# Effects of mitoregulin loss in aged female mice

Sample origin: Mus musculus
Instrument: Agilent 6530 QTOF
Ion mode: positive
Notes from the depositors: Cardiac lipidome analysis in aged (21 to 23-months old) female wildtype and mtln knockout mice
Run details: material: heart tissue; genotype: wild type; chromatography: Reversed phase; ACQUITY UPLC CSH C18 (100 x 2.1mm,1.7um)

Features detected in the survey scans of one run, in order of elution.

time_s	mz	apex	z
216	395.246	6.4e3	3
216	705.769	1.8e3	3
217	361.232	2.4e3	-
217	378.333	1.9e3	-
217	720.450	2.2e3	3
217	588.379	1.9e3	-
218	427.303	1.2e4	-
218	326.305	4.1e3	-
218	338.341	2.6e3	1
218	748.956	2.4e3	2
218	433.784	2.3e3	-
218	357.354	1.6e3	-
219	546.433	2.4e4	1
219	497.288	1.6e4	1
219	504.388	1.5e4	1
219	708.955	1.5e4	2
219	381.299	1.4e4	1
219	560.451	1.1e4	1
219	256.263	7.9e3	1
219	399.311	6.7e3	-
219	465.337	6.6e3	-
219	558.436	6.6e3	1
219	532.417	3.2e3	1
219	466.347	2.1e3	-
219	400.323	2.0e3	-
219	500.310	1.9e3	-
220	503.354	3.0e3	-
220	472.973	2.2e3	3
220	422.346	2.2e3	-
220	550.373	2.0e3	-
220	1416.897	1.7e3	1
220	608.391	1.9e3	-
220	1112.655	1.8e3	-
221	1117.612	9.1e3	1
221	736.411	4.6e3	1
221	1360.708	2.5e3	1
221	1290.626	2.3e3	-
222	637.306	1.6e4	1
222	682.365	1.2e4	1
222	675.262	4.6e3	1
